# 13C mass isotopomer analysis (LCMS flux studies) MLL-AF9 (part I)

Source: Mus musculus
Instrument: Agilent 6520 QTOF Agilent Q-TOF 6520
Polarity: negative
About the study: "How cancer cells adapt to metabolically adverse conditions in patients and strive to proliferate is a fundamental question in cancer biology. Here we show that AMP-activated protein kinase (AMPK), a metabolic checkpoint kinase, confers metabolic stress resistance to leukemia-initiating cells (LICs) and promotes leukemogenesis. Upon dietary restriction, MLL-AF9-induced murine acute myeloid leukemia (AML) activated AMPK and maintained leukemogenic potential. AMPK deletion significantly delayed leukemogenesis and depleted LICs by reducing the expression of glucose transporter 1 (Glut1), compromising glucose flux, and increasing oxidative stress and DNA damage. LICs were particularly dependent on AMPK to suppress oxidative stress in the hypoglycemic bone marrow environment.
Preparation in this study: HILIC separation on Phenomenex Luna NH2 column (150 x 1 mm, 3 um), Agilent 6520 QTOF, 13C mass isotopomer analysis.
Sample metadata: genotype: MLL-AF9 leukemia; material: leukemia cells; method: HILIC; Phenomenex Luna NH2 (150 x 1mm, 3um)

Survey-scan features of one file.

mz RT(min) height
198.954 11.98 2.4e3
327.035 11.98 2.1e3
298.027 11.99 2.3e3
177.037 11.99 1.6e3
288.068 11.99 1.3e3
292.890 12.01 2.5e3
377.002 12.01 2.0e3
465.160 12.01 1.8e3
255.821 12.01 1.3e3
315.111 12.01 1.2e3
822.554 12.04 1.4e3
234.922 12.06 3.6e3
288.909 12.06 3.5e3
214.913 12.06 2.4e3
311.910 12.06 2.2e3
252.054 12.06 2.0e3
748.522 12.06 1.3e3
287.910 12.08 1.3e3
768.531 12.09 4.9e3
259.920 12.09 4.9e3
364.888 12.09 1.9e3
310.901 12.09 1.7e3
174.958 12.09 1.3e3
241.094 12.09 1.2e3
313.908 12.11 2.2e3
196.903 12.11 2.0e3
391.287 12.11 1.4e3
260.918 12.13 3.3e3
170.045 12.13 2.1e3
331.918 12.14 2.3e3
412.074 12.14 2.1e3
87.009 12.14 1.8e3
261.056 12.14 1.8e3
819.593 12.16 2.8e3
465.149 12.16 1.9e3
329.093 12.16 1.8e3
822.564 12.18 1.4e3
411.124 12.21 1.6e3
669.457 12.24 4.6e3
377.000 12.24 1.8e3
423.092 12.24 1.3e3
327.041 12.26 2.5e3
210.931 12.28 5.1e3
328.058 12.28 2.6e3
507.205 12.28 1.7e3
389.123 12.28 1.3e3
796.544 12.31 4.7e3
804.561 12.31 1.5e3
854.501 12.33 1.4e3
522.109 12.34 1.6e3
655.441 12.36 2.5e3
330.080 12.36 2.3e3
406.157 12.36 1.3e3
821.571 12.38 1.7e3
209.934 12.38 1.5e3
313.907 12.39 2.0e3
795.549 12.41 5.5e3
304.065 12.41 1.3e3
211.077 12.43 1.6e3
306.074 12.43 1.4e3
274.051 12.44 2.7e3
641.425 12.44 2.3e3
747.515 12.44 2.0e3
288.066 12.44 1.6e3
271.157 12.44 1.6e3
324.092 12.46 3.1e3
329.091 12.46 2.2e3
274.140 12.48 4.2e3
769.534 12.48 2.9e3
231.062 12.48 2.1e3
388.131 12.49 2.2e3
797.544 12.49 2.2e3
356.993 12.49 1.6e3
209.079 12.51 3.3e3
445.132 12.53 1.6e3
486.248 12.53 1.4e3
805.985 12.54 3.9e3
282.064 12.54 2.3e3
347.088 12.54 1.6e3
194.954 12.54 1.6e3
317.095 12.54 1.4e3
345.088 12.56 3.8e3
174.106 12.56 3.6e3
444.238 12.56 1.3e3
154.946 12.58 5.9e3
770.532 12.58 2.3e3
465.146 12.58 2.0e3
285.094 12.58 1.3e3
503.266 12.58 1.3e3
415.175 12.58 1.2e3
331.102 12.59 2.8e3
820.573 12.59 1.6e3
306.077 12.59 1.5e3
288.061 12.61 3.6e3
260.919 12.61 3.1e3
627.410 12.61 1.6e3
391.027 12.61 1.4e3
469.003 12.61 1.3e3
637.214 12.64 2.5e3
248.044 12.64 1.5e3
389.117 12.64 1.3e3
613.394 12.66 2.0e3
285.089 12.66 1.4e3
192.958 12.68 3.5e3
501.104 12.68 1.5e3
338.894 12.68 1.4e3
316.061 12.68 1.3e3
338.897 12.69 1.3e3
173.956 12.71 1.5e3
248.042 12.71 1.5e3
314.905 12.73 3.5e3
327.032 12.73 2.5e3
470.254 12.73 2.1e3
529.284 12.73 1.3e3
336.897 12.76 6.0e3
329.091 12.76 1.9e3
465.150 12.76 1.7e3
372.134 12.76 1.4e3
276.046 12.76 1.3e3
136.935 12.79 2.4e3
174.955 12.79 1.8e3
599.378 12.79 1.8e3
161.841 12.81 3.5e3
637.219 12.81 2.2e3
472.245 12.81 1.5e3
196.901 12.81 1.4e3
585.363 12.83 2.7e3
335.901 12.84 1.6e3
619.240 12.84 1.4e3
163.838 12.84 1.3e3
334.066 12.84 1.3e3
745.558 12.84 1.2e3
146.866 12.88 6.0e3
148.862 12.89 2.6e3
165.041 12.89 1.7e3
69.009 12.89 1.4e3
96.020 12.91 3.8e3
705.988 12.91 3.0e3
956.976 12.91 2.3e3
727.995 12.91 1.5e3
465.157 12.93 1.7e3
196.903 12.93 1.3e3
159.844 12.94 3.9e3
580.256 12.96 1.9e3
571.344 12.98 1.9e3
345.088 12.99 3.1e3
327.030 12.99 2.4e3
640.278 12.99 2.2e3
197.806 13.03 1.9e3
271.158 13.03 1.4e3
617.237 13.06 5.3e3
207.950 13.06 3.9e3
891.608 13.06 2.9e3
211.970 13.06 2.9e3
229.997 13.06 1.6e3
346.998 13.06 1.5e3
436.051 13.08 6.1e3
309.030 13.08 4.5e3
458.034 13.08 2.3e3
480.015 13.08 1.9e3
340.984 13.08 1.5e3
450.066 13.13 2.9e3
323.048 13.13 2.9e3
472.048 13.13 1.3e3
323.045 13.14 2.8e3
464.082 13.14 1.4e3
227.983 13.18 1.4e3
705.987 13.19 1.8e3
369.002 13.19 1.2e3
244.013 13.21 2.7e3
522.065 13.21 2.5e3
359.043 13.21 2.4e3
905.622 13.21 2.4e3
205.004 13.21 1.7e3
187.999 13.23 1.6e3
516.047 13.23 1.5e3
663.306 13.23 1.4e3
538.029 13.23 1.3e3
225.986 13.24 3.6e3
674.200 13.24 1.7e3
671.228 13.24 1.4e3
277.930 13.24 1.3e3
636.238 13.28 5.1e3
619.235 13.28 1.9e3
661.273 13.28 1.6e3
279.924 13.28 1.3e3
652.211 13.29 1.7e3
672.220 13.31 3.4e3
194.954 13.31 1.4e3
654.208 13.31 1.3e3
325.031 13.33 6.1e3
505.068 13.33 2.9e3
174.989 13.33 2.0e3
192.957 13.34 3.3e3
505.063 13.34 3.0e3
507.067 13.34 1.8e3
557.455 13.36 3.6e3
488.960 13.36 2.2e3
276.051 13.36 1.4e3
529.286 13.36 1.3e3
